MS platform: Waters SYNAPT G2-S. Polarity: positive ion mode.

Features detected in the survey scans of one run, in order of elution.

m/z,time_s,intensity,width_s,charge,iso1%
228.097,498,6.1e2,18,-,-
227.138,498,4.5e2,13,-,-
355.188,498,4.4e2,8,-,-
260.941,498,4.3e2,7,-,-
361.365,499,9.3e2,56,-,-
215.139,499,8.8e2,6,-,-
263.158,499,6.1e2,14,-,-
212.091,499,6.0e2,26,-,-
106.050,499,4.8e2,7,-,-
365.104,499,4.6e2,13,-,-
198.088,499,4.5e2,16,-,-
243.097,500,9.8e2,27,-,-
130.050,500,9.5e2,14,-,-
270.064,500,9.0e2,9,-,-
237.160,500,7.7e2,12,1,25
279.155,500,7.1e2,18,-,-
320.033,500,5.9e2,11,-,-
213.048,500,5.9e2,11,-,-
235.021,500,4.3e2,13,-,-
184.108,502,6.2e2,11,-,-
514.081,503,8.4e2,6,-,-
496.128,503,7.8e2,7,1,34
324.129,503,5.8e2,10,-,-
342.139,503,4.6e2,8,-,-
322.149,504,7.1e2,10,-,-
379.181,504,6.6e2,5,-,-
368.181,504,5.7e2,13,-,-
402.139,504,5.3e2,6,-,-
284.162,504,4.6e2,4,-,-
515.147,504,4.4e2,13,-,-
187.144,504,4.2e2,14,-,-
163.060,505,2.0e3,24,-,-
487.163,505,6.6e2,22,-,-
310.139,505,5.6e2,6,-,-
236.149,505,4.8e2,11,-,-
303.071,505,4.7e2,8,-,-
258.108,505,4.6e2,12,-,-
256.092,505,4.3e2,11,-,-
217.082,506,1.3e3,14,-,-
144.066,506,1.1e3,13,-,-
235.093,506,7.0e2,12,-,-
290.099,506,6.9e2,8,-,-
273.144,506,5.6e2,9,-,-
288.119,506,5.5e2,16,-,-
115.087,506,4.4e2,5,-,-
172.108,507,2.3e3,6,-,-
617.139,507,1.6e3,6,1,33
347.156,507,1.3e3,5,-,-
116.071,507,1.3e3,7,-,-
213.035,507,1.2e3,4,-,-
309.165,507,1.1e3,7,1,33
158.130,507,9.0e2,4,-,-
254.150,507,8.5e2,11,-,-
240.269,507,7.8e2,44,-,-
133.097,507,7.5e2,5,-,-
288.116,507,6.9e2,11,-,-
543.240,507,6.6e2,13,-,-
354.139,507,6.3e2,9,-,-
544.132,507,6.1e2,16,-,-
284.082,507,6.0e2,15,-,-
244.094,507,6.0e2,8,-,-
262.103,507,5.7e2,6,-,-
173.056,507,5.2e2,16,-,-
303.032,507,4.4e2,5,-,-
278.123,508,1.8e3,6,-,-
114.067,508,1.3e3,6,-,-
231.097,508,1.2e3,11,-,-
260.089,508,1.0e3,5,-,-
184.097,508,7.5e2,6,-,-
225.087,508,6.3e2,9,-,-
403.094,508,5.6e2,3,-,-
228.171,508,4.8e2,11,-,-
568.148,508,4.6e2,5,-,-
138.091,508,4.4e2,10,-,-
298.101,508,4.2e2,8,-,-
145.050,509,1.4e3,26,-,-
254.077,509,8.3e2,7,-,-
625.112,509,7.1e2,4,-,-
278.087,509,7.0e2,7,-,-
156.077,509,4.5e2,6,-,-
194.991,509,4.4e2,4,-,-
321.082,510,5.9e2,3,-,-
292.958,510,5.9e2,3,-,-
252.964,511,2.2e3,13,-,-
161.971,511,1.7e3,12,-,-
350.931,511,1.6e3,13,-,-
330.981,511,9.8e2,4,-,-
622.509,511,4.4e2,5,-,-
465.925,512,2.0e3,10,1,16
580.918,512,1.5e3,10,1,26
695.915,512,9.0e2,8,1,22
795.003,512,8.8e2,3,-,-
254.961,512,7.2e2,11,-,-
712.951,512,6.2e2,15,-,-
810.904,512,5.2e2,6,-,-
230.995,513,1.3e3,8,-,-
695.909,513,8.5e2,11,1,23
672.591,513,7.1e2,8,1,43
228.072,513,6.8e2,4,-,-
250.019,513,6.1e2,13,-,-
690.976,513,4.1e2,8,-,-
536.503,514,1.9e3,7,1,26
522.201,514,1.3e3,15,1,16
708.497,514,8.7e2,6,1,47
460.983,514,7.1e2,9,-,-
365.012,514,7.0e2,7,-,-
765.993,514,6.6e2,7,-,-
615.098,514,5.9e2,8,-,-
652.972,514,4.2e2,4,-,-
345.988,514,4.1e2,10,-,-
575.977,515,8.4e2,10,-,-
593.502,515,6.7e2,6,1,38
650.996,515,6.4e2,6,-,-
536.006,515,5.5e2,7,-,-
594.498,515,5.2e2,6,-,-
823.483,515,4.9e2,7,-,-
352.928,515,4.8e2,11,-,-
730.091,515,4.7e2,7,2,57
787.585,515,4.6e2,8,1,31
672.597,515,4.2e2,6,-,-
352.160,515,4.2e2,6,-,-
824.488,515,4.2e2,8,-,-
374.129,516,7.1e2,12,-,-
690.965,516,5.8e2,8,-,-
106.050,519,5.6e2,6,-,-
253.093,520,7.7e2,7,-,-
173.021,520,4.9e2,18,-,-
292.956,521,5.5e2,5,-,-
151.984,522,1.3e3,7,-,-
195.026,522,5.0e2,6,-,-
122.027,522,4.9e2,7,-,-
728.929,522,4.2e2,7,-,-
287.135,524,1.0e3,6,1,19
161.971,524,9.5e2,10,-,-
363.166,524,5.0e2,5,-,-
335.074,525,8.9e2,6,-,-
279.154,525,7.8e2,7,-,-
273.145,526,4.8e2,6,-,-
203.067,528,1.8e3,5,-,-
221.077,528,1.7e3,5,-,-
186.040,528,5.2e2,6,-,-
130.050,529,2.2e3,5,-,-
158.129,529,1.6e3,16,-,-
106.050,529,7.3e2,7,-,-
175.072,529,6.3e2,6,-,-
157.061,529,4.2e2,5,-,-
243.058,529,4.1e2,6,-,-
259.140,530,6.6e2,8,-,-
120.012,531,8.1e2,14,-,-
262.140,531,5.9e2,8,-,-
333.166,531,5.9e2,5,-,-
206.045,531,5.2e2,9,-,-
545.114,531,4.6e2,5,-,-
116.071,532,1.8e3,16,-,-
260.088,532,1.3e3,5,-,-
248.088,532,8.3e2,7,-,-
230.078,532,7.0e2,5,-,-
209.059,532,6.0e2,8,-,-
173.056,532,4.4e2,7,-,-
134.045,532,4.2e2,5,-,-
259.129,534,1.7e3,7,-,-
364.063,534,1.4e3,13,1,15
332.145,534,1.3e3,4,-,-
277.140,534,9.0e2,7,-,-
408.050,534,4.2e2,7,-,-
426.064,534,4.1e2,12,-,-
279.685,535,1.9e3,19,2,52
158.093,535,7.7e2,16,-,-
180.975,535,7.1e2,8,-,-
240.143,535,5.3e2,10,-,-
533.219,535,5.3e2,5,-,-
458.471,535,4.7e2,16,-,-
316.907,536,1.1e3,8,-,-
328.124,536,6.0e2,11,-,-
128.071,536,4.8e2,21,-,-
255.134,537,1.8e3,11,-,-
239.139,538,2.3e3,15,1,19
347.155,538,1.7e3,4,-,-
242.078,538,6.0e2,8,-,-
262.102,539,1.3e3,4,-,-
273.118,539,4.2e2,15,-,-
238.154,539,4.1e2,17,-,-
180.102,540,1.6e3,11,1,14
319.124,540,1.0e3,7,-,-
319.127,541,6.7e2,8,-,-
231.061,541,5.2e2,6,-,-
147.077,541,4.5e2,5,-,-
284.088,541,4.4e2,20,-,-
405.162,542,4.9e2,4,-,-
298.097,543,1.8e3,10,-,-
279.154,543,1.2e3,20,-,-
267.134,543,1.1e3,40,-,-
136.062,543,6.0e2,10,-,-
838.308,543,5.6e2,9,-,-
334.335,543,5.4e2,8,-,-
268.165,544,1.8e3,12,1,22
284.329,544,8.3e2,7,-,-
358.113,545,2.3e3,5,1,14
182.081,545,1.8e3,6,1,13
749.281,546,5.3e2,13,1,40
